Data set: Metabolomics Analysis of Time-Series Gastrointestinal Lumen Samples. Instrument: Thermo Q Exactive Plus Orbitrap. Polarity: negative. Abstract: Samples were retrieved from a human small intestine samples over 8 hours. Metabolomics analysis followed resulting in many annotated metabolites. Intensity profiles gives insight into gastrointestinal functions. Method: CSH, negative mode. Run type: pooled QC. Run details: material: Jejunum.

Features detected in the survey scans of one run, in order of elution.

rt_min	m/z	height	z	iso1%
11.97	831.6556	1.6e5	-	-
11.97	156.9796	1.4e5	-	-
11.98	198.0582	2.5e5	-	-
11.99	141.0217	2.9e5	-	-
11.99	208.9337	1.5e5	-	-
12.00	805.6230	1.5e5	-	-
12.00	892.6807	3.1e5	-	-
12.01	483.3268	2.7e5	-	-
12.01	141.0207	2.2e5	-	-
12.01	394.2622	1.8e5	-	-
12.02	886.9394	1.6e5	-	-
12.03	941.7833	2.5e5	-	-
12.03	435.3413	1.5e5	-	-
12.03	212.1333	1.1e6	-	-
12.03	619.4604	5.0e5	-	-
12.03	391.1456	1.8e5	-	-
12.04	141.0090	2.7e5	-	-
12.04	320.9703	1.3e5	-	-
12.05	885.9363	2.7e5	-	-
12.05	213.0202	1.5e5	-	-
12.06	212.9261	2.4e5	-	-
12.06	211.2265	2.3e5	-	-
12.06	795.5935	1.9e5	-	-
12.06	231.9778	1.8e5	-	-
12.07	212.0960	2.3e5	-	-
12.07	416.9525	1.6e5	-	-
12.08	141.0472	2.9e5	-	-
12.09	220.0191	1.7e5	-	-
12.11	508.3742	2.1e5	-	-
12.12	141.0089	2.3e5	-	-
12.13	759.6165	1.7e5	-	-
12.13	470.0316	1.6e5	-	-
12.13	116.9709	6.0e5	-	-
12.13	1093.8463	1.6e5	-	-
12.14	481.3294	7.4e5	1	39
12.14	1073.8431	5.5e5	1	83
12.14	379.2670	4.4e5	-	-
12.14	417.3212	3.5e5	-	-
12.14	533.4050	2.3e5	-	-
12.14	239.1260	1.7e5	-	-
